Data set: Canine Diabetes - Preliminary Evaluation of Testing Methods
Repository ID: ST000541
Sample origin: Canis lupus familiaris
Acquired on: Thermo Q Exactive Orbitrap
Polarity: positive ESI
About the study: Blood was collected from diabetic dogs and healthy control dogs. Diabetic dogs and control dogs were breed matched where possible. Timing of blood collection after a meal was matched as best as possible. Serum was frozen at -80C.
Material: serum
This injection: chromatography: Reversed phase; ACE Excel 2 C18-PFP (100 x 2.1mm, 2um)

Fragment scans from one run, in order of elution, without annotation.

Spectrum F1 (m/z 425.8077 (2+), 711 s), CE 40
73.029 114
76.908 88
87.044 123
89.060 999
92.083 407
101.096 180
103.075 179
105.327 106
112.726 105
115.111 180
117.311 99
133.085 135
135.652 90
141.447 95
162.237 128
173.154 378
202.601 125
557.867 120
584.002 146
633.182 128

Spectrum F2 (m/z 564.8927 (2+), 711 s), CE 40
87.044 125
89.060 999
101.096 71
101.824 59
103.076 83
133.086 266
139.792 67
192.944 66
263.683 69
384.481 90
949.790 87

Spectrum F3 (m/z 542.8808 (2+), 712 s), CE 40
77.221 48
83.086 49
87.044 161
89.060 999
91.868 47
92.076 71
101.096 227
103.075 66
113.484 45
122.301 48
133.086 188
145.122 134
147.101 76
164.441 49
165.044 50
175.425 47
177.112 47
178.016 46
189.150 66
286.777 46
598.795 57
621.622 48

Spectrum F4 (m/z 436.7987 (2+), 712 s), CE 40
65.069 501
89.060 999
100.585 518
105.694 505
139.523 509
264.864 510
333.796 598
373.545 669
618.867 621
640.939 693
653.400 838
675.179 698
697.434 959
742.457 767

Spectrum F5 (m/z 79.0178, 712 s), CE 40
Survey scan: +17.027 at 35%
52.018 999
59.326 140
60.045 345
74.740 145

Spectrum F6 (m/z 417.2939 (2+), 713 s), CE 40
59.049 999
69.263 145
77.290 130
78.653 121
89.060 659
92.076 318
93.184 128
111.847 138
113.816 124
128.727 136
189.337 129
220.084 131
304.703 146
306.837 160
374.126 157
481.292 149
614.949 177

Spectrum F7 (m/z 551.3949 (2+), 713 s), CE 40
83.085 40
85.065 24
87.044 155
87.080 64
89.060 999
90.063 33
101.060 72
101.096 193
103.076 92
107.070 23
117.091 37
133.086 234
145.122 182
147.101 74
159.138 77
175.132 22
177.112 111
189.148 32
191.127 29
203.164 76
796.715 22

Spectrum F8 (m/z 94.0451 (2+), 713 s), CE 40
59.521 197
62.024 33
68.527 122
71.029 999
71.530 118
72.028 73
80.034 460
80.535 55
82.537 113
91.542 29
100.024 42
118.035 38

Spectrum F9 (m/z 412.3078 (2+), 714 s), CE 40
59.049 708
69.054 39
73.029 67
73.065 51
82.747 38
83.086 46
87.044 48
87.081 61
89.060 999
101.096 235
103.075 160
110.264 36
133.086 192
145.122 75
147.102 56
159.138 53
191.130 46
203.166 56
322.894 41
337.208 54

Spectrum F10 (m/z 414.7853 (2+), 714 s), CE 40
59.049 999
89.060 340
148.753 165
194.732 160
285.484 154
524.407 166
609.377 195
653.399 296
749.071 177

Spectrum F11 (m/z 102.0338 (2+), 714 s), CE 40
56.965 498
58.505 72
59.061 180
60.045 999
61.040 144
61.048 53
67.510 264
76.515 235
79.018 170
85.520 29
88.023 242

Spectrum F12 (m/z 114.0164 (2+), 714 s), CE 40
59.521 117
62.024 42
68.527 61
71.029 999
71.530 80
74.060 52
80.034 472
80.535 45
82.537 189
90.001 28
91.001 69
91.542 42
99.006 40
100.006 41
100.024 36
118.034 27

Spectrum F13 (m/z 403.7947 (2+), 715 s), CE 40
57.070 433
59.049 999
80.988 89
83.020 88
89.060 739
92.075 142
101.096 96
103.075 108
111.224 87
133.086 113
167.348 89
214.096 90
230.811 99
247.518 93
711.140 98

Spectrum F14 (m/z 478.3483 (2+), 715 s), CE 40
87.044 156
89.060 999
103.075 167
115.112 232
133.086 185
137.301 154
147.102 173
169.577 150
175.630 149
204.104 162
242.026 140
242.867 133
544.375 191
782.714 155
946.207 156

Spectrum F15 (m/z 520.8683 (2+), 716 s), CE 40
83.086 59
85.670 51
87.044 110
88.067 41
89.060 999
101.096 245
103.076 68
123.296 43
133.086 104
145.122 176
147.101 62
159.137 67
167.757 42
179.723 48
184.073 177
292.722 56
348.569 50
767.003 54
848.241 59

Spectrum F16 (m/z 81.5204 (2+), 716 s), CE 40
50.093 155
53.541 151
54.034 999
65.870 139
92.083 583
118.507 168
145.648 167

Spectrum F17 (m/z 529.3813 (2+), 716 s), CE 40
83.086 58
85.065 22
87.044 155
87.080 76
89.060 999
90.063 22
92.084 26
101.060 68
101.096 176
103.076 112
131.106 22
133.086 246
145.122 130
147.102 51
159.138 82
177.112 99
189.149 63
191.128 56
203.164 90

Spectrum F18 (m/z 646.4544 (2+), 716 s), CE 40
101.060 137
101.096 668
103.075 225
116.513 101
117.091 157
131.105 128
133.086 999
142.175 98
145.122 804
147.102 179
159.139 114
177.112 463
189.149 406
191.127 161
234.322 98
880.493 124
941.062 127
1187.052 124

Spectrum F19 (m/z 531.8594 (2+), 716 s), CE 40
73.696 99
87.044 138
89.060 999
101.096 136
133.085 178
145.122 129
156.773 85
182.059 97
189.641 101
203.165 102
430.186 100
460.205 107
470.547 105
595.363 108
612.521 105
639.391 138
741.449 156
785.475 192
887.557 218
931.571 117

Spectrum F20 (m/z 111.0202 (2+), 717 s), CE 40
67.510 71
76.515 66
82.067 34
85.521 41
87.004 722
87.505 40
88.004 643
88.503 35
89.002 78
96.009 153
97.010 999
98.007 195
99.512 71
106.015 76
108.960 36
113.963 275
115.964 319
116.972 150
117.960 35
131.974 138
133.975 213
169.659 47

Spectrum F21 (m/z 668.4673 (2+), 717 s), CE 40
101.059 157
101.096 542
103.076 267
133.086 999
145.122 196
147.101 189
159.138 298
177.112 237
203.165 191
221.834 144
533.429 147
1219.841 170

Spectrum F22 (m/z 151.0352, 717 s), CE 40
68.952 20
78.999 58
87.004 63
88.004 740
95.049 20
96.009 20
97.010 999
105.003 25
106.015 99
109.064 20
111.020 89
115.964 214
116.972 59
128.019 27
133.975 166
138.980 26

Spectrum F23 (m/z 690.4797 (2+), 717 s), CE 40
103.075 863
106.021 450
133.086 999
135.732 383
415.003 481
586.808 509

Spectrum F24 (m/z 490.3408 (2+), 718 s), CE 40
71.064 73
73.028 79
87.044 72
89.060 999
95.833 67
101.096 93
103.076 106
133.085 129
187.123 69
511.222 73
559.294 69
905.472 72

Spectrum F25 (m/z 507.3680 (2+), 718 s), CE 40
73.029 78
73.065 23
83.086 64
85.065 60
87.044 112
87.080 64
89.060 999
90.063 28
101.060 55
101.096 221
103.076 130
131.107 21
133.085 194
145.122 188
147.102 75
159.138 73
177.113 65
189.149 68
191.128 67
203.164 66
205.144 21

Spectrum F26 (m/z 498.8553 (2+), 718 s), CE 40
72.308 37
73.028 107
87.044 212
87.080 63
87.578 40
89.060 999
101.060 67
101.096 279
102.580 38
103.075 96
107.070 62
131.108 44
133.086 304
136.068 41
145.122 88
159.138 48
189.148 71
191.128 53
203.164 48
439.291 50
587.213 53

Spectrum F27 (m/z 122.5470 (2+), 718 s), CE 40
56.965 771
58.505 87
67.510 356
70.013 71
76.515 375
79.018 736
79.520 30
85.520 53
88.023 999
88.525 42
90.526 60
97.029 100
99.531 70

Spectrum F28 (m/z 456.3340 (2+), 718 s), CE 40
67.338 110
69.728 103
77.909 110
87.044 183
89.060 999
119.422 120
133.085 269
149.647 113
155.594 120
176.071 114
261.719 107
689.709 138

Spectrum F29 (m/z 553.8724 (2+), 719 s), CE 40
89.060 999
89.600 199
92.083 739
101.060 165
103.075 219
172.673 163
190.489 180
307.800 177
330.316 187
837.161 216

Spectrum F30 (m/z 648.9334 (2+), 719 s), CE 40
121.573 621
126.426 652
133.087 660
174.445 666
177.980 813
203.627 604
261.543 742
266.733 755
318.065 676
505.287 605
532.405 836
567.513 696
670.352 807
952.440 773
975.598 999

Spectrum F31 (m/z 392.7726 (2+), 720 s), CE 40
57.070 554
59.049 999
89.905 403
149.024 434
157.544 453
242.373 453
275.831 559
325.721 436
341.042 468
496.233 453
542.284 491
551.337 760

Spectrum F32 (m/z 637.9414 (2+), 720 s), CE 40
89.060 999
92.076 107
101.096 100
103.076 119
133.086 312
135.151 84
138.988 78
139.000 73
147.101 76
157.681 81
238.986 83
297.650 69
304.703 72
448.956 78
541.347 82

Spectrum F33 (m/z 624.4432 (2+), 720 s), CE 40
87.044 122
87.080 27
89.060 999
90.063 25
101.060 43
101.096 197
103.075 147
115.735 22
117.091 26
129.091 27
131.107 76
133.086 300
145.122 143
147.101 77
159.138 80
163.680 25
177.112 86
189.148 47
191.128 77
203.164 91
233.224 24
718.901 24

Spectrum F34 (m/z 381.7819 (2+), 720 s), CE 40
53.697 133
54.736 104
57.070 176
57.831 143
59.049 999
89.060 159
100.961 110
101.021 124
129.357 114
156.598 146
164.554 126
333.999 121
387.069 129
505.774 137
680.102 132

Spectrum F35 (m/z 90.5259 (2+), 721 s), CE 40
54.221 999
57.484 862
61.462 929
75.164 943
83.394 912
100.966 884
120.999 893

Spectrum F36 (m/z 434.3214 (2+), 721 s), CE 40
63.459 169
77.042 753
79.021 198
89.060 999
91.058 412
93.036 785
108.897 207
116.052 173
133.086 345
147.100 203
323.480 190
370.928 185
688.858 227
734.942 216
760.120 188

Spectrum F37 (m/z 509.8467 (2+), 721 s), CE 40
79.366 86
86.165 79
87.044 136
89.060 999
92.083 205
101.096 297
133.086 117
145.123 111
159.138 138
161.308 97
412.663 85
415.449 108
467.504 81
632.253 108
697.427 135
741.448 181
785.484 200
786.496 97
843.524 291
887.546 139
888.542 110
951.193 104

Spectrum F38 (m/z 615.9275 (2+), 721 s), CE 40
87.044 141
89.059 999
101.060 93
101.096 99
103.076 84
103.323 59
113.688 55
133.086 234
140.633 54
145.123 66
159.138 100
173.154 65
177.113 90
211.385 57
281.805 67
351.282 68
951.466 80

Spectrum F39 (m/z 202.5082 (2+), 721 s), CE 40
66.287 819
67.252 800
69.507 740
71.619 827
86.179 886
95.480 765
132.968 999
247.064 826
319.314 994

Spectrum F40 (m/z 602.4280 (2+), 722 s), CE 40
85.065 31
87.044 157
87.080 37
89.060 999
90.064 25
92.076 34
101.060 73
101.096 197
103.076 94
117.091 30
129.091 25
131.106 33
133.085 223
145.122 178
147.102 101
159.138 44
177.112 74
189.148 40
191.128 78
203.165 73
511.358 25
939.753 24

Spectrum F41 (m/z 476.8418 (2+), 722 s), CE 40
69.319 55
87.044 63
89.060 999
101.060 65
101.096 225
103.075 190
133.086 78
145.122 94
147.102 55
153.132 47
159.138 86
196.882 49
212.968 53
234.401 51
267.819 48
278.155 55
310.934 50
410.186 49
468.675 62
509.766 51
515.975 52
732.379 51

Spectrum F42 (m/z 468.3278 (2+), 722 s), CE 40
67.889 78
73.029 97
74.060 79
83.085 91
87.044 188
89.060 999
103.075 194
133.085 456
145.122 110
151.261 81
212.131 83
341.571 83
565.480 85
638.084 89
935.249 109

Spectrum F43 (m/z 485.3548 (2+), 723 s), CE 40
73.029 94
73.065 61
83.086 49
85.065 24
87.044 130
87.080 59
89.060 999
101.060 86
101.096 191
103.076 142
107.070 27
131.107 30
133.086 193
145.122 137
147.102 74
159.138 102
177.112 59
191.128 73
203.164 51
205.142 21

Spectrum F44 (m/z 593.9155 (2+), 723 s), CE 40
83.085 38
87.044 202
87.080 33
89.060 999
95.741 34
101.060 53
101.096 169
103.075 126
131.107 46
133.086 238
145.122 75
147.101 61
177.113 71
189.149 34
191.127 42
191.373 32
263.487 31
293.536 40
524.498 32
534.819 37
534.906 32
984.560 37

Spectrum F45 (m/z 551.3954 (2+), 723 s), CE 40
85.509 71
87.044 134
89.060 999
99.986 82
101.096 104
103.076 276
111.910 59
117.594 63
133.086 378
145.122 68
167.673 61
168.550 69
177.113 83
272.488 67
274.640 65
284.180 79
486.771 79
636.023 71
722.333 82
757.247 80
1008.687 78

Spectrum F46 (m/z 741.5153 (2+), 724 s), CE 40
133.085 999
145.121 633
149.885 594
154.989 637
159.138 665
216.185 580
235.686 610
1144.608 794
1436.445 786

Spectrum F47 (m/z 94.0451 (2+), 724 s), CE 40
50.516 29
59.521 144
62.024 31
68.527 101
71.029 999
71.530 140
72.028 77
80.034 421
80.535 42
81.033 30
82.537 122
83.038 26
91.542 25
100.024 33
118.035 38

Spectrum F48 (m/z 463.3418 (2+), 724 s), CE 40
73.028 40
73.065 38
83.086 37
85.065 27
87.044 118
87.080 92
89.060 999
90.063 34
101.060 33
101.096 240
103.075 157
117.091 31
129.091 24
131.107 38
133.086 135
145.122 205
147.102 87
159.138 86
189.148 76
191.127 45
203.165 47
614.756 27

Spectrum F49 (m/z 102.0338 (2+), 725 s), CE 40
56.965 475
58.505 44
59.061 160
60.045 999
61.040 161
61.048 24
67.510 179
76.515 210
79.018 147
88.023 173

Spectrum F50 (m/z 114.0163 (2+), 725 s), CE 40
50.516 28
59.521 122
62.024 31
68.527 68
71.029 999
71.530 62
74.060 40
80.034 426
80.535 32
82.537 178
91.001 48
91.542 41
99.006 62
100.024 36
121.966 22

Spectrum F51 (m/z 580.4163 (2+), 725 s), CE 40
83.085 37
85.065 21
87.044 149
87.081 28
89.060 999
90.063 30
101.060 62
101.096 186
103.076 121
117.091 35
130.086 25
131.106 23
133.086 245
145.122 160
147.102 86
159.138 82
177.112 78
189.148 81
191.127 69
203.164 81
205.145 22
870.226 21

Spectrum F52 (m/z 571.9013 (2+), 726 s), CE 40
87.044 191
89.060 999
100.013 46
101.060 89
101.096 87
101.894 46
103.075 91
115.112 67
124.453 48
131.107 61
133.085 298
145.123 87
147.102 60
159.138 64
173.153 55
189.148 52
191.128 89
203.164 58
362.725 56
368.377 52
653.426 47
742.155 51

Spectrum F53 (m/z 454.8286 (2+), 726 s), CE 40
73.028 67
83.085 87
83.289 63
85.480 61
89.060 999
89.199 60
101.060 73
101.096 150
103.075 280
104.180 55
115.112 70
133.086 291
147.101 117
149.277 65
159.138 107
163.692 60
220.918 68
341.912 64
399.055 72
429.522 69
432.335 59
634.052 62

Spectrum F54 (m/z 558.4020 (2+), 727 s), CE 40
83.085 26
85.065 27
87.044 104
87.081 28
89.060 999
92.083 32
101.060 69
101.096 126
103.075 98
107.070 23
117.091 52
129.091 30
131.107 57
133.086 207
145.122 171
147.101 76
159.138 63
161.117 28
177.112 31
189.149 94
191.127 68
203.164 69

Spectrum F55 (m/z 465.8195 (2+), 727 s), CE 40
73.065 129
84.878 102
87.043 120
89.060 999
92.083 200
101.096 104
103.076 191
130.944 100
145.123 104
159.138 118
198.238 92
219.380 90
350.452 106
511.911 107
595.375 121
650.806 114
653.404 225
697.431 156
755.477 513
799.499 443

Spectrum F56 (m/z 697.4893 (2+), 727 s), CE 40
101.060 168
101.096 254
103.075 220
133.086 999
145.122 175
152.303 128
159.138 229
177.112 245
191.127 148
210.216 122
240.824 128
347.920 123
877.921 134
1061.936 217

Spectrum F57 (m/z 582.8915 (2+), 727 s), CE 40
87.043 157
87.226 130
89.060 999
101.096 166
103.075 162
107.803 120
122.896 173
174.144 118
177.112 155
287.171 130
359.206 143
595.942 126
741.466 141
785.475 141
840.963 138
843.515 222
887.539 227
931.566 187
945.573 174
989.594 189
1033.631 195
1102.349 156

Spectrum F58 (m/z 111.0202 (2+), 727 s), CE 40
53.383 36
55.400 35
55.963 29
63.625 34
76.515 49
76.811 36
82.211 30
87.004 742
88.004 913
88.503 54
89.002 70
96.009 273
97.010 999
98.007 260
98.512 39
106.015 45
113.963 219
115.964 326
116.972 77
131.974 157
133.974 195
169.663 34

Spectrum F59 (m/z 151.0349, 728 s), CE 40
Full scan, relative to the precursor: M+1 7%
78.999 57
87.004 22
88.004 698
91.055 21
97.010 999
105.003 25
106.015 123
111.020 71
115.964 224
116.972 73
133.974 152
138.980 55

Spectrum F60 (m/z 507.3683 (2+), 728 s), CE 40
73.029 79
87.044 99
89.060 999
92.075 62
96.862 55
101.096 53
103.075 221
115.112 97
133.086 227
144.891 52
154.134 72
159.138 69
298.530 55
303.032 64
409.219 58
639.866 77
699.943 70
765.896 59
969.599 62

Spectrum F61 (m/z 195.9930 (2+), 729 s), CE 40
51.940 510
58.240 164
67.935 192
68.943 214
72.937 485
83.930 257
84.938 362
85.945 264
102.948 325
103.956 267
113.964 364
118.943 272
121.300 194
125.964 309
131.974 432
143.974 337
149.961 327
155.974 999
178.991 237
220.896 234
347.201 230

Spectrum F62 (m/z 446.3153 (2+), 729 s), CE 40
84.906 123
87.044 195
89.060 999
92.076 414
103.075 177
116.385 101
116.889 126
120.196 158
133.086 187
153.541 134
177.276 120
346.850 130
516.771 139
559.646 129
769.994 148

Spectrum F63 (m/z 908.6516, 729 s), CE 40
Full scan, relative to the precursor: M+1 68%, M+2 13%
73.796 463
79.260 396
79.583 419
81.328 477
85.374 481
89.060 999
94.622 497
190.553 468
307.575 440
326.923 498
611.514 509
